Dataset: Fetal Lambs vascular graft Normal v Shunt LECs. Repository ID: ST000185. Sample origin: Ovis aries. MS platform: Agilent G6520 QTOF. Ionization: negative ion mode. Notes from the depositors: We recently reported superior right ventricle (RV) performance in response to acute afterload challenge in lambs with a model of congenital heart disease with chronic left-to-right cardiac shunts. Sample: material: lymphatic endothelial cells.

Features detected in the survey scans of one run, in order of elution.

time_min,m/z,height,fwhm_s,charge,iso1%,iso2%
15.43,517.003,1.3e3,9,-,-,-
15.44,389.056,3.4e3,10,1,21,-
15.44,328.852,1.5e3,43,-,-,-
15.46,412.818,1.6e3,50,-,-,-
15.49,254.898,2.2e3,40,-,-,-
15.49,605.999,1.3e3,29,-,-,-
15.53,260.880,3.6e3,43,-,-,-
15.53,210.029,1.4e3,5,-,-,-
15.53,180.952,1.3e3,77,-,-,-
15.54,366.843,4.2e3,58,-,-,-
15.54,187.099,1.8e3,7,-,-,-
15.56,448.790,2.7e3,48,-,-,-
15.56,207.068,2.5e3,16,-,-,-
15.56,154.915,2.2e3,25,-,-,-
15.58,554.753,1.4e3,48,-,-,-
15.59,488.782,2.0e3,43,-,-,-
15.61,147.030,2.9e3,10,-,-,-
15.61,131.035,2.1e3,10,-,-,-
15.61,252.901,1.7e3,8,-,-,-
15.61,256.236,1.4e3,38,-,-,-
15.64,244.961,3.7e3,19,-,-,-
15.64,322.044,1.4e3,14,-,-,-
15.66,206.912,2.4e3,56,-,-,-
15.66,236.861,1.6e3,22,-,-,-
15.66,382.869,1.6e3,6,-,-,-
15.66,192.882,1.2e3,23,-,-,-
15.68,115.003,4.5e3,10,-,-,-
15.68,635.119,3.8e3,11,-,-,-
15.68,260.936,3.2e3,5,-,-,-
15.68,342.826,2.8e3,40,-,-,-
15.68,73.030,2.1e3,10,-,-,-
15.68,179.005,2.1e3,5,-,-,-
15.68,657.101,1.7e3,11,-,-,-
15.69,249.016,3.4e3,19,-,-,-
15.69,176.983,2.8e3,68,-,-,-
15.73,983.996,2.4e3,202,-,-,-
15.73,414.815,1.5e3,12,-,-,-
15.73,398.793,1.4e3,13,-,-,-
15.73,181.007,1.3e3,22,-,-,-
15.78,222.888,1.7e3,7,-,-,-
15.78,194.880,1.2e3,51,-,-,-
15.83,628.557,3.5e3,8,-,-,-
15.83,693.999,3.2e3,11,-,-,-
15.83,706.984,2.3e3,5,-,-,-
15.83,647.531,2.1e3,11,-,-,-
15.83,956.973,1.9e3,447,-,-,-
15.83,793.957,1.8e3,14,1,31,-
15.83,433.297,1.4e3,14,-,-,-
15.84,669.015,3.7e3,9,2,46,-
15.84,771.977,3.2e3,10,1,28,-
15.84,202.071,3.1e3,14,-,-,-
15.84,677.005,2.9e3,10,1,31,-
15.84,647.538,2.4e3,9,-,-,-
15.84,156.980,1.9e3,13,-,-,-
15.84,809.933,1.8e3,12,-,-,-
15.84,680.009,1.7e3,9,2,47,-
15.84,236.862,1.6e3,16,-,-,-
15.84,961.569,1.6e3,7,2,73,-
15.84,661.034,1.6e3,10,-,-,-
15.84,831.915,1.4e3,10,-,-,-
15.84,972.559,1.4e3,7,-,-,-
15.86,655.020,3.0e3,9,1,38,-
15.86,111.020,2.8e3,13,-,-,-
15.86,666.512,2.2e3,7,1,30,-
15.86,684.991,2.1e3,20,1,48,-
15.86,585.050,1.4e3,12,-,-,-
15.86,719.945,1.2e3,12,-,-,-
15.88,787.951,2.3e3,13,1,40,27
15.89,235.006,4.1e3,198,-,-,-
15.89,706.994,3.1e3,5,1,26,-
15.89,384.982,1.5e3,11,-,-,-
15.91,587.028,4.4e3,10,-,-,-
15.91,807.953,3.1e3,5,-,-,-
15.91,171.067,2.7e3,8,-,-,-
15.91,823.918,2.5e3,6,-,-,-
15.91,801.934,2.1e3,8,-,-,-
15.91,400.803,1.5e3,8,-,-,-
15.91,283.038,1.4e3,5,-,-,-
15.93,785.962,4.2e3,7,1,30,-
15.93,741.990,3.3e3,6,-,-,-
15.93,566.048,2.6e3,24,1,43,-
15.93,171.065,2.6e3,11,-,-,-
15.93,769.988,2.5e3,8,-,-,-
15.93,603.002,2.3e3,13,-,-,-
15.93,791.969,1.5e3,6,-,-,-
15.94,366.838,1.7e3,20,-,-,-
15.94,127.076,1.7e3,9,-,-,-
15.96,241.005,2.5e3,8,-,-,-
15.96,154.942,2.5e3,5,-,-,-
15.96,386.832,1.2e3,22,-,-,-
15.98,330.862,2.2e3,17,-,-,-
15.98,362.819,2.0e3,9,-,-,-
15.98,242.878,1.3e3,28,-,-,-
15.98,722.953,1.3e3,19,-,-,-
15.99,346.842,2.5e3,20,-,-,-
15.99,296.850,1.8e3,8,-,-,-
15.99,394.821,1.4e3,14,-,-,-
16.01,172.956,3.3e3,180,-,-,-
16.01,382.814,3.2e3,22,-,-,-
16.01,402.803,2.8e3,24,-,-,-
16.01,236.908,2.3e3,15,-,-,-
16.01,362.817,2.0e3,30,-,-,-
16.01,77.040,1.5e3,17,-,-,-
16.04,418.782,4.3e3,28,-,-,-
16.04,240.969,4.3e3,600,-,-,-
16.04,200.945,3.5e3,35,-,-,-
16.04,488.762,2.1e3,6,-,-,-
16.04,280.872,1.9e3,24,-,-,-
16.06,378.970,2.9e3,14,-,-,-
16.06,414.788,2.2e3,7,-,-,-
16.06,380.823,2.2e3,27,-,-,-
16.06,416.800,1.9e3,31,-,-,-
16.06,120.038,1.9e3,221,-,-,-
16.06,316.843,1.8e3,24,-,-,-
16.06,410.809,1.8e3,36,-,-,-
16.08,398.790,3.5e3,34,-,-,-
16.08,262.872,1.3e3,15,-,-,-
16.09,576.689,2.1e3,14,-,-,-
16.09,274.873,1.8e3,13,-,-,-
16.09,394.945,1.5e3,10,-,-,-
16.09,254.978,1.2e3,8,-,-,-
16.11,396.799,4.0e3,33,-,-,-
16.13,238.893,3.8e3,25,-,-,-
16.13,554.707,1.5e3,23,-,-,-
16.13,436.754,1.4e3,32,-,-,-
16.13,538.726,1.2e3,24,-,-,-
16.14,171.006,4.0e3,15,-,-,-
16.14,356.989,3.5e3,15,-,-,-
16.14,278.846,2.6e3,37,-,-,-
16.14,137.024,2.5e3,12,-,-,-
16.14,400.959,1.7e3,7,-,-,-
16.14,554.700,1.7e3,21,-,-,-
16.14,354.830,1.3e3,13,-,-,-
16.14,478.795,1.3e3,19,-,-,-
16.16,300.048,1.5e3,19,-,-,-
16.18,358.840,3.6e3,31,-,-,-
16.18,652.668,1.3e3,25,-,-,-
16.19,532.718,2.4e3,32,-,-,-
16.19,456.805,2.1e3,29,-,-,-
16.19,274.876,1.6e3,15,-,-,-
16.23,238.890,3.7e3,19,-,-,-
16.23,494.763,3.0e3,29,-,-,-
16.23,120.939,2.4e3,37,-,-,-
16.23,272.830,1.9e3,21,-,-,-
16.23,474.778,1.9e3,8,-,-,-
16.23,556.696,1.3e3,33,-,-,-
16.24,412.781,4.3e3,27,-,-,-
16.24,516.744,1.7e3,31,-,-,-
16.24,332.825,1.6e3,33,-,-,-
16.24,376.812,1.6e3,33,-,-,-
16.24,498.925,1.3e3,7,-,-,-
16.26,194.928,3.1e3,30,-,-,-
16.26,520.913,1.6e3,17,-,-,-
16.26,572.672,1.3e3,26,-,-,-
16.28,290.849,1.7e3,25,-,-,-
16.29,630.685,1.6e3,28,-,-,-
16.29,482.952,1.4e3,13,-,-,-
16.31,254.877,4.3e3,16,-,-,-
16.31,400.964,2.6e3,15,-,-,-
16.31,414.781,2.5e3,24,-,-,-
16.31,176.922,1.4e3,14,-,-,-
16.31,640.856,1.3e3,8,-,-,-
16.31,610.678,1.3e3,10,-,-,-
16.33,384.990,3.3e3,16,-,-,-
16.33,548.693,2.0e3,24,-,-,-
16.33,242.969,2.0e3,13,-,-,-
16.33,474.778,1.9e3,8,-,-,-
16.33,264.040,1.3e3,11,-,-,-
16.34,216.997,4.1e3,9,-,-,-
16.34,450.727,3.9e3,30,-,-,-
16.34,490.747,2.2e3,26,-,-,-
16.34,576.691,1.2e3,11,-,-,-
16.36,192.883,1.7e3,107,-,-,-
16.36,274.869,1.3e3,17,-,-,-
16.39,190.883,2.7e3,24,-,-,-
16.39,270.842,2.3e3,23,-,-,-
16.39,570.681,1.6e3,31,-,-,-
16.41,368.808,3.1e3,16,-,-,-
16.41,428.749,2.7e3,27,-,-,-
16.41,624.668,2.5e3,20,-,-,-
16.41,272.833,2.1e3,26,-,-,-
16.43,510.737,3.3e3,28,-,-,-
16.43,608.690,3.2e3,14,-,-,-
16.43,526.710,2.6e3,19,-,-,-
16.43,504.732,2.2e3,19,-,-,-
16.43,406.765,1.9e3,10,-,-,-
16.43,392.788,1.9e3,20,-,-,-
16.43,646.662,1.8e3,22,-,-,-
16.43,668.642,1.4e3,25,-,-,-
16.43,728.639,1.4e3,17,-,-,-
16.43,512.733,1.4e3,18,-,-,-
16.44,234.882,3.9e3,23,-,-,-
16.44,430.740,2.2e3,20,-,-,-
16.44,466.703,2.1e3,20,-,-,-
16.44,506.720,1.5e3,17,-,-,-
16.44,626.653,1.5e3,13,-,-,-
16.44,662.639,1.2e3,20,-,-,-
16.46,308.796,3.2e3,19,-,-,-
16.46,425.079,2.9e3,13,-,-,-
16.46,294.819,2.5e3,33,-,-,-
